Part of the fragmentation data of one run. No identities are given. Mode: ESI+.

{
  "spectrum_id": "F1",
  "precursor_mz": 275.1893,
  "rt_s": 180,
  "peaks": [[96.079, 9], [110.060, 42], [124.076, 11], [125.081, 13], [134.097, 10], [136.075, 39], [164.071, 25], [183.089, 10], [196.099, 8], [197.110, 49], [198.116, 25], [208.108, 9], [210.118, 21], [211.121, 22], [212.130, 33], [225.139, 53], [226.145, 63], [227.154, 81], [228.163, 12], [238.154, 9], [239.155, 22], [240.162, 47], [241.173, 100], [242.175, 20], [252.124, 8], [256.263, 10], [265.129, 9], [271.141, 15]]
}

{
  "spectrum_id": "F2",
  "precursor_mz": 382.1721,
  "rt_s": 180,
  "peaks": [[165.025, 4], [182.050, 100], [183.051, 11], [194.051, 22], [242.041, 4], [250.114, 36]]
}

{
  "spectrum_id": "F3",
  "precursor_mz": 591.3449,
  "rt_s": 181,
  "peaks": [[299.139, 45], [300.142, 8], [466.233, 100], [467.237, 31], [468.238, 5]]
}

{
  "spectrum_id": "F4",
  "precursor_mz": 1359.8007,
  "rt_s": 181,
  "peaks": [[173.134, 11], [187.147, 22], [189.165, 11], [191.180, 12], [201.164, 23], [203.180, 28], [235.133, 38], [245.192, 9], [247.170, 12], [391.301, 27], [409.310, 16], [419.298, 21], [435.290, 25], [436.293, 9], [437.306, 100], [438.310, 27], [439.315, 13], [451.285, 11], [453.301, 29], [454.302, 10], [455.316, 55], [456.319, 21], [465.301, 14], [471.312, 13], [481.296, 30], [482.301, 13], [483.308, 14], [499.305, 18]]
}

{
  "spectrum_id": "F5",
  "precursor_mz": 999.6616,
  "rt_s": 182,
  "peaks": [[163.148, 14], [173.132, 22], [175.145, 25], [177.161, 14], [187.147, 42], [189.162, 20], [191.142, 18], [191.180, 36], [199.149, 18], [201.164, 51], [203.179, 30], [221.152, 14], [235.134, 65], [391.298, 40], [393.303, 14], [409.311, 36], [419.297, 40], [435.286, 31], [437.304, 100], [438.308, 32], [439.316, 32], [453.300, 31], [455.320, 39], [456.317, 21], [465.295, 21], [471.306, 14], [481.294, 38], [483.308, 15]]
}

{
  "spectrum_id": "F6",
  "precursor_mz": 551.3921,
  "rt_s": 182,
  "peaks": [[299.177, 4], [300.183, 11], [301.192, 54], [302.196, 10], [426.276, 100], [427.279, 29], [428.283, 4]]
}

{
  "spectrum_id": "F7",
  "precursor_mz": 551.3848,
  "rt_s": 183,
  "peaks": [[300.184, 9], [301.192, 62], [302.195, 12], [426.276, 100], [427.279, 28]]
}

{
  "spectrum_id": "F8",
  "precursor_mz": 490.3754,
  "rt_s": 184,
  "peaks": [[121.064, 5], [161.096, 6], [161.132, 18], [165.090, 6], [178.122, 5], [255.210, 19], [273.221, 53], [274.225, 10], [383.295, 30], [384.298, 8], [412.321, 32], [413.323, 10], [430.332, 100], [431.335, 29], [472.342, 15], [473.346, 5]]
}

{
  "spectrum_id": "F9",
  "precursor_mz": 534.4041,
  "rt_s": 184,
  "peaks": [[121.064, 6], [156.102, 5], [161.094, 5], [161.131, 9], [165.092, 4], [178.122, 5], [255.210, 7], [281.228, 18], [299.237, 34], [300.240, 10], [317.249, 19], [427.322, 25], [428.319, 7], [456.346, 33], [457.349, 10], [474.358, 100], [475.361, 38], [476.360, 4], [516.369, 18], [517.371, 7]]
}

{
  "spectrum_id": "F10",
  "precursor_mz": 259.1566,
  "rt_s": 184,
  "peaks": [[122.059, 20], [160.087, 9], [170.098, 12], [173.118, 11], [174.092, 14], [174.114, 18], [184.071, 13], [186.087, 15], [187.088, 16], [187.126, 16], [188.103, 19], [188.135, 19], [189.101, 59], [190.093, 16], [199.092, 9], [201.068, 9], [201.104, 21], [203.128, 11], [203.154, 35], [214.126, 12], [215.080, 27], [215.120, 13], [216.086, 10], [216.126, 50], [229.093, 26], [231.150, 100], [232.153, 15], [243.115, 15]]
}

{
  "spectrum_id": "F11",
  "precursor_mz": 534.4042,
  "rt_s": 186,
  "peaks": [[121.065, 8], [147.115, 7], [161.096, 5], [161.134, 8], [165.093, 6], [178.124, 8], [255.211, 10], [281.229, 15], [299.238, 40], [300.243, 11], [317.249, 22], [318.247, 4], [427.321, 22], [428.323, 9], [456.348, 30], [457.350, 13], [474.359, 100], [475.363, 30], [476.362, 5], [516.370, 18], [517.376, 5]]
}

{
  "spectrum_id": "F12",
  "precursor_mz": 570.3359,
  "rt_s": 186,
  "peaks": [[121.064, 6], [140.112, 5], [147.115, 6], [148.076, 5], [161.127, 13], [165.088, 6], [173.134, 6], [196.136, 7], [255.210, 31], [273.224, 33], [274.214, 7], [274.234, 8], [278.193, 6], [383.295, 30], [384.293, 10], [412.322, 35], [413.322, 9], [430.282, 7], [430.332, 100], [431.335, 33], [432.335, 7], [472.342, 21], [490.354, 42], [491.358, 14], [510.289, 16], [511.297, 7], [550.231, 5], [552.305, 5]]
}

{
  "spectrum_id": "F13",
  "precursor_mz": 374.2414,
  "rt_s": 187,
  "peaks": [[206.086, 6], [220.101, 13], [221.108, 34], [235.124, 48], [236.127, 8], [249.140, 62], [250.106, 5], [250.146, 100], [251.149, 21]]
}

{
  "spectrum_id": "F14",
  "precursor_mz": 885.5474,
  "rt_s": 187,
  "peaks": [[137.061, 14], [141.036, 12], [147.115, 14], [155.077, 20], [180.102, 53], [181.047, 14], [245.152, 13], [305.181, 17], [337.170, 13], [343.164, 63], [360.171, 13], [430.137, 13], [456.262, 13], [462.207, 17], [467.229, 13], [468.257, 74], [469.251, 44], [470.258, 23], [593.331, 100], [594.335, 47], [595.356, 20], [603.196, 16], [635.340, 12], [760.430, 80], [761.432, 38], [762.425, 12], [883.285, 13], [883.495, 24]]
}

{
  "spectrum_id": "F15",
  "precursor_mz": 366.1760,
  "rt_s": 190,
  "peaks": [[134.043, 5], [182.049, 100], [183.050, 12], [184.045, 7], [194.050, 28], [250.112, 27], [251.119, 7]]
}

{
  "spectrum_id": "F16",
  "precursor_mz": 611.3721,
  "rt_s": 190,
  "peaks": [[108.080, 11], [126.091, 5], [150.092, 40], [151.095, 4], [166.087, 8], [168.101, 100], [169.103, 10], [180.103, 16], [233.166, 8], [275.175, 35], [276.182, 11], [293.186, 89], [294.192, 15], [305.148, 5]]
}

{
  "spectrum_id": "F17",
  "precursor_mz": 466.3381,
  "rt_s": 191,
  "peaks": [[133.102, 10], [145.100, 10], [147.114, 10], [157.101, 11], [158.082, 26], [159.117, 21], [171.118, 23], [183.117, 10], [185.130, 11], [199.146, 18], [201.164, 12], [209.134, 41], [211.148, 18], [213.164, 39], [225.160, 12], [227.144, 63], [227.178, 15], [228.144, 11], [229.158, 15], [237.163, 9], [293.227, 9], [295.243, 11], [319.243, 52], [320.248, 15], [337.254, 100], [338.256, 17], [412.283, 95], [413.288, 31]]
}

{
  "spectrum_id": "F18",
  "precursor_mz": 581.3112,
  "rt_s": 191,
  "peaks": [[133.062, 14], [136.112, 11], [151.039, 27], [168.068, 8], [168.101, 18], [180.101, 18], [203.073, 7], [243.150, 7], [255.148, 25], [259.179, 14], [271.097, 60], [272.099, 10], [289.114, 25], [293.192, 12], [315.173, 19], [329.188, 62], [330.190, 20], [422.246, 100], [423.249, 55], [424.258, 10], [455.281, 33], [456.281, 10], [538.250, 8], [547.331, 18], [548.328, 12], [579.221, 10], [579.267, 17], [579.332, 8]]
}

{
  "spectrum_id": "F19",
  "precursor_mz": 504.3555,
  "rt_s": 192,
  "peaks": [[107.083, 6], [135.114, 6], [147.079, 5], [147.114, 8], [149.094, 6], [150.098, 4], [161.133, 31], [162.136, 7], [170.081, 9], [173.134, 7], [179.071, 20], [192.098, 9], [196.098, 10], [198.115, 8], [210.111, 18], [255.211, 38], [256.211, 6], [273.170, 5], [273.222, 100], [274.226, 40], [383.296, 9], [415.284, 8], [426.304, 16], [427.304, 6], [444.310, 73], [445.316, 14], [486.320, 14], [487.325, 4]]
}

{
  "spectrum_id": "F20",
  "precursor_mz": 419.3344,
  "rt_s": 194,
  "peaks": [[130.065, 34], [143.086, 4], [145.101, 4], [199.147, 5], [243.088, 4], [244.096, 100], [245.100, 17], [251.181, 5], [289.129, 56], [290.134, 14], [295.142, 5]]
}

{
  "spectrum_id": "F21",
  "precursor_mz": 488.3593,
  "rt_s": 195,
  "peaks": [[100.074, 5], [121.065, 9], [121.101, 6], [135.081, 7], [147.078, 8], [149.131, 8], [156.102, 5], [159.118, 5], [161.098, 10], [161.133, 36], [162.136, 7], [165.093, 11], [173.134, 6], [253.198, 9], [255.210, 11], [271.206, 93], [272.209, 22], [273.221, 25], [381.279, 31], [382.282, 12], [410.304, 36], [411.307, 13], [412.319, 9], [428.316, 100], [429.319, 25], [430.326, 10], [470.327, 9], [472.349, 5]]
}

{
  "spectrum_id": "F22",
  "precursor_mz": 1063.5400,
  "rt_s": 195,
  "peaks": [[145.050, 9], [163.061, 13], [295.103, 12], [325.112, 10], [331.227, 11], [409.277, 5], [427.284, 9], [445.295, 100], [446.299, 29], [447.303, 4], [607.348, 10]]
}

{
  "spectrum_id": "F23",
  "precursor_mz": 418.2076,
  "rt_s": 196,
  "peaks": [[108.080, 6], [130.065, 57], [131.068, 7], [133.100, 9], [159.120, 8], [161.096, 6], [161.135, 11], [173.128, 8], [184.117, 8], [187.121, 7], [189.129, 9], [211.129, 5], [211.149, 6], [230.116, 13], [232.123, 6], [244.096, 100], [245.099, 10], [255.214, 5], [271.204, 7], [272.149, 7], [288.121, 5], [289.129, 48], [293.183, 6], [295.149, 14], [296.152, 7], [361.092, 5], [399.327, 5], [400.353, 5]]
}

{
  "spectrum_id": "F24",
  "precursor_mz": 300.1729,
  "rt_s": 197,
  "peaks": [[103.053, 15], [131.046, 17], [138.090, 10], [141.071, 72], [142.054, 5], [142.075, 11], [147.044, 4], [149.056, 4], [169.064, 100], [170.069, 14], [173.062, 6], [187.076, 22], [197.060, 27], [198.062, 4], [215.070, 22], [243.141, 5]]
}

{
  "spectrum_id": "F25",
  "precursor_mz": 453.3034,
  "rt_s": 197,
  "peaks": [[119.082, 15], [121.100, 15], [128.043, 14], [130.060, 15], [133.099, 26], [147.118, 31], [149.062, 15], [159.117, 23], [168.101, 24], [169.104, 15], [173.128, 21], [197.132, 16], [199.147, 25], [241.063, 20], [285.112, 14], [343.263, 20], [351.250, 100], [352.255, 18], [359.131, 15], [375.247, 36], [393.262, 61], [395.087, 15], [416.141, 30], [417.152, 17], [418.247, 17], [434.165, 49], [435.164, 15], [451.241, 18]]
}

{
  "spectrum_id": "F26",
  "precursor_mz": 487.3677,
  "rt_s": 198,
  "peaks": [[94.061, 9], [107.048, 11], [121.068, 9], [121.103, 9], [145.102, 9], [147.081, 10], [147.121, 9], [149.099, 13], [161.133, 37], [175.145, 17], [179.111, 10], [185.132, 10], [198.103, 8], [201.163, 12], [255.211, 22], [271.207, 100], [272.217, 17], [273.225, 38], [381.279, 23], [382.278, 9], [410.309, 27], [411.309, 16], [412.320, 15], [428.316, 86], [429.318, 25], [430.322, 15], [454.321, 10], [470.329, 20]]
}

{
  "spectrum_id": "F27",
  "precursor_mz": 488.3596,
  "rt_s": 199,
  "peaks": [[121.064, 5], [161.096, 6], [161.132, 22], [165.090, 5], [253.195, 4], [271.206, 66], [272.210, 13], [381.279, 34], [382.282, 8], [410.307, 36], [411.308, 10], [428.316, 100], [429.320, 30], [430.326, 7], [470.328, 14], [471.328, 4]]
}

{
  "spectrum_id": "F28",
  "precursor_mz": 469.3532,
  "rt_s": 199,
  "peaks": [[105.069, 30], [107.086, 26], [119.087, 52], [121.101, 43], [131.084, 26], [133.101, 44], [145.101, 53], [147.116, 39], [157.103, 26], [159.117, 45], [161.132, 33], [173.131, 49], [175.150, 46], [185.132, 72], [187.149, 68], [189.164, 35], [199.149, 93], [200.151, 23], [201.163, 100], [202.170, 26], [203.144, 55], [211.149, 24], [213.163, 50], [215.180, 29], [219.178, 39], [405.313, 74], [406.322, 23], [451.322, 21]]
}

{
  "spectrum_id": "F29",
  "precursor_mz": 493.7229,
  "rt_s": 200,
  "peaks": [[100.079, 8], [121.062, 12], [121.101, 13], [138.089, 8], [147.115, 12], [149.097, 10], [161.134, 17], [162.138, 10], [165.093, 12], [189.132, 8], [255.211, 42], [256.214, 26], [271.203, 8], [272.208, 17], [273.220, 48], [274.224, 33], [383.293, 19], [384.298, 23], [412.321, 22], [413.324, 51], [414.324, 12], [430.331, 65], [431.337, 100], [432.335, 24], [472.340, 10], [473.348, 18], [490.354, 24], [491.355, 45]]
}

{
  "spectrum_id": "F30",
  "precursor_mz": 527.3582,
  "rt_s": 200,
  "peaks": [[81.069, 39], [109.100, 51], [123.113, 37], [126.090, 40], [147.118, 98], [148.045, 42], [149.063, 49], [149.099, 44], [178.034, 38], [179.068, 100], [180.100, 100], [188.067, 47], [203.148, 42], [203.169, 50], [215.071, 40], [215.149, 47], [219.177, 43], [243.169, 51], [255.101, 37], [265.110, 42], [285.182, 38], [289.180, 37], [312.168, 40], [324.219, 47], [330.128, 44], [365.127, 42], [508.275, 40], [525.318, 61]]
}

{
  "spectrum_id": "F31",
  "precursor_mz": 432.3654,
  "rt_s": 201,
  "peaks": [[112.076, 9], [140.106, 16], [145.102, 8], [147.122, 4], [161.132, 13], [162.135, 4], [197.137, 4], [255.207, 18], [273.222, 26], [274.218, 7], [412.320, 9], [414.268, 5], [414.336, 100], [415.343, 28], [416.347, 4]]
}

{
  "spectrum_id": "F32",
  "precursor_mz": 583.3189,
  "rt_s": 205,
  "peaks": [[95.043, 7], [135.118, 7], [155.068, 7], [168.107, 6], [171.081, 6], [180.102, 6], [259.139, 10], [267.149, 6], [289.087, 6], [372.216, 6], [378.126, 8], [386.216, 12], [422.171, 6], [423.157, 8], [479.292, 7], [521.292, 32], [522.297, 16], [523.223, 13], [523.271, 100], [524.272, 20], [525.265, 8], [537.286, 10], [558.026, 13], [565.281, 94], [566.279, 42], [567.289, 10], [581.299, 6], [581.367, 6]]
}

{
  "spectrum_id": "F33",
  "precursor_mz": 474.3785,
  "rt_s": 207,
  "peaks": [[131.085, 6], [149.097, 19], [161.133, 24], [162.134, 6], [163.111, 8], [255.212, 24], [256.215, 6], [273.222, 98], [274.226, 15], [385.311, 23], [386.314, 6], [396.327, 12], [397.318, 6], [414.337, 100], [415.340, 29], [456.349, 10]]
}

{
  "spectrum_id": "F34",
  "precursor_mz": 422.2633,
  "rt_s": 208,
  "peaks": [[130.065, 35], [166.088, 22], [180.103, 16], [181.102, 6], [185.109, 7], [199.122, 5], [222.097, 4], [235.127, 4], [255.148, 33], [256.151, 7], [295.145, 100], [296.148, 34], [297.161, 7]]
}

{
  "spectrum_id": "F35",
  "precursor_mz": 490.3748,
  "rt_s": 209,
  "peaks": [[121.064, 5], [147.116, 5], [161.096, 4], [161.132, 7], [165.091, 6], [178.123, 5], [255.211, 33], [256.215, 7], [273.222, 47], [274.226, 10], [383.295, 30], [384.298, 8], [412.321, 32], [413.324, 10], [430.331, 100], [431.335, 30], [432.339, 4], [472.342, 16], [473.346, 5]]
}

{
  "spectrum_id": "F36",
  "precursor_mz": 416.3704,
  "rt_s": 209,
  "peaks": [[107.085, 6], [114.091, 7], [121.101, 5], [124.112, 7], [126.127, 10], [133.101, 5], [135.115, 6], [145.100, 7], [147.117, 15], [159.116, 8], [161.132, 100], [162.136, 11], [163.110, 5], [173.132, 7], [199.147, 5], [213.162, 5], [215.180, 4], [255.211, 73], [256.214, 18], [273.222, 97], [274.224, 21], [398.341, 89], [399.346, 24]]
}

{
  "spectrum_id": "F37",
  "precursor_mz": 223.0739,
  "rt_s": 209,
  "peaks": [[116.969, 8], [118.997, 5], [133.012, 8], [151.021, 11], [153.004, 7], [162.967, 5], [164.980, 6], [169.035, 35], [170.996, 9], [178.964, 6], [180.983, 5], [182.952, 5], [189.023, 7], [191.004, 74], [192.002, 9], [193.000, 13], [194.997, 5], [196.986, 6], [197.012, 12], [198.960, 6], [198.989, 7], [207.033, 73], [208.030, 11], [209.011, 100], [210.011, 18], [211.008, 17], [214.984, 12], [216.977, 5]]
}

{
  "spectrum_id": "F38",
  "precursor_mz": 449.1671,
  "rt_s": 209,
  "peaks": [[107.049, 9], [144.101, 13], [145.101, 13], [147.120, 8], [151.019, 11], [157.096, 11], [175.014, 11], [212.145, 8], [223.151, 9], [225.167, 9], [227.048, 11], [239.050, 9], [253.126, 9], [253.200, 9], [258.032, 9], [260.037, 8], [286.028, 68], [287.026, 8], [288.024, 21], [289.219, 13], [318.054, 18], [337.026, 100], [338.028, 15], [393.039, 9], [393.087, 65], [397.306, 8], [429.303, 15], [431.321, 9]]
}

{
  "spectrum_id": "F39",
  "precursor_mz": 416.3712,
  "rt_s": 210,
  "peaks": [[107.085, 4], [114.091, 8], [121.101, 5], [124.112, 8], [126.128, 11], [133.100, 4], [135.117, 6], [145.100, 7], [147.117, 18], [149.132, 5], [159.117, 12], [161.132, 100], [162.135, 12], [163.112, 5], [173.132, 8], [199.149, 6], [213.164, 4], [255.211, 76], [256.215, 14], [273.222, 84], [274.224, 16], [398.342, 80], [399.344, 24]]
}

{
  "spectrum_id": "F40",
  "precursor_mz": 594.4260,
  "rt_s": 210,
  "peaks": [[84.081, 19], [93.069, 12], [95.086, 10], [107.084, 17], [109.101, 6], [119.085, 7], [121.100, 12], [135.116, 13], [144.100, 39], [145.105, 5], [147.116, 13], [161.131, 5], [175.148, 7], [180.102, 13], [203.179, 6], [240.085, 5], [246.133, 5], [288.143, 8], [303.168, 5], [304.139, 55], [305.145, 12], [306.156, 100], [307.158, 21], [323.164, 4], [345.183, 5], [468.276, 7], [470.259, 10], [526.327, 5]]
}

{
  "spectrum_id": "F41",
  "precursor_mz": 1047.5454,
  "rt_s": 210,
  "peaks": [[115.036, 5], [145.048, 10], [155.070, 9], [163.059, 13], [165.124, 4], [173.082, 7], [205.100, 5], [223.056, 5], [295.104, 8], [297.219, 8], [315.236, 17], [316.227, 5], [316.250, 5], [325.112, 8], [411.293, 11], [412.293, 4], [429.298, 100], [430.302, 25], [431.309, 5], [573.344, 5], [591.351, 28], [592.346, 9]]
}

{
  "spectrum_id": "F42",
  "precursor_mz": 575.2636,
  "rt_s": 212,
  "peaks": [[168.101, 8], [174.091, 4], [180.102, 4], [183.032, 8], [205.163, 4], [270.076, 4], [283.062, 24], [284.073, 6], [285.078, 12], [304.122, 9], [312.091, 7], [329.090, 6], [330.097, 100], [331.098, 16], [429.209, 5], [448.142, 5], [449.145, 6], [450.157, 98], [451.159, 35], [452.165, 4], [572.029, 4], [573.308, 6]]
}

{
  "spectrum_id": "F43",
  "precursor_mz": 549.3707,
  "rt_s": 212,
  "peaks": [[187.131, 4], [245.165, 9], [257.167, 29], [258.166, 7], [285.161, 23], [286.162, 5], [299.176, 38], [300.183, 68], [301.187, 13], [364.240, 5], [406.255, 6], [422.242, 4], [423.245, 6], [424.262, 100], [425.268, 38], [426.267, 8], [547.320, 7], [547.365, 16]]
}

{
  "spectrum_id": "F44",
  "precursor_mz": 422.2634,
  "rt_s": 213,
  "peaks": [[108.079, 6], [130.064, 100], [131.067, 11], [150.092, 4], [168.102, 41], [180.102, 34], [181.105, 5], [293.187, 6]]
}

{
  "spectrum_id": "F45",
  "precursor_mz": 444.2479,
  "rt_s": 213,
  "peaks": [[108.075, 7], [109.066, 10], [130.067, 31], [133.063, 17], [148.073, 39], [149.091, 10], [150.091, 10], [159.120, 15], [161.131, 7], [175.113, 8], [180.101, 15], [188.075, 7], [190.079, 10], [197.133, 8], [202.084, 84], [203.086, 8], [237.128, 13], [244.100, 7], [271.151, 8], [283.174, 8], [315.168, 100], [316.178, 14], [319.138, 9], [327.169, 8], [328.181, 8], [425.313, 7], [442.309, 9], [442.374, 28]]
}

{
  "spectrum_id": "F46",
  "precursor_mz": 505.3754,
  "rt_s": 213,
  "peaks": [[107.084, 6], [133.098, 4], [145.102, 5], [159.115, 5], [161.132, 4], [180.101, 4], [185.138, 5], [187.148, 4], [201.161, 11], [241.177, 5], [255.186, 100], [256.193, 38], [257.199, 9], [309.092, 8], [349.269, 5], [379.260, 10], [503.328, 7]]
}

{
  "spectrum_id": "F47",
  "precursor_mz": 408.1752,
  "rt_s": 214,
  "peaks": [[206.084, 7], [263.082, 100], [264.084, 17], [281.092, 22], [291.076, 5], [309.089, 15]]
}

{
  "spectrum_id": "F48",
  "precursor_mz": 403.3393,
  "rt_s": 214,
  "peaks": [[109.102, 5], [133.100, 5], [143.086, 4], [145.102, 6], [147.116, 6], [159.117, 6], [189.165, 4], [199.146, 5], [213.166, 6], [215.178, 4], [227.180, 6], [253.199, 7], [385.311, 9], [400.357, 53], [401.359, 100]]
}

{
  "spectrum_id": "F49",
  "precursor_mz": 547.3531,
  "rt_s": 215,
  "peaks": [[255.150, 39], [256.153, 7], [422.244, 100], [423.247, 29], [424.250, 4]]
}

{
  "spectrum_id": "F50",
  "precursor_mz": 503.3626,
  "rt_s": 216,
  "peaks": [[161.133, 4], [255.187, 100], [256.191, 74], [257.197, 12], [273.223, 11], [378.260, 6], [379.262, 16], [380.267, 13], [444.309, 7]]
}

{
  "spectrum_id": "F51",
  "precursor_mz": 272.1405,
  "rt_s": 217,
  "peaks": [[115.054, 32], [135.045, 42], [136.044, 4], [136.073, 5], [137.048, 5], [137.083, 5], [143.048, 27], [159.043, 9], [171.045, 26], [173.061, 14], [201.055, 100], [202.057, 6], [204.105, 5]]
}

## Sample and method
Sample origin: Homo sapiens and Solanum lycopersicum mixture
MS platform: maXis
Extract: 70/30 methanol/water, SPE Oasis HLB
Material: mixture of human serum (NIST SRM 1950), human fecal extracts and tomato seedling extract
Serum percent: 0
Study: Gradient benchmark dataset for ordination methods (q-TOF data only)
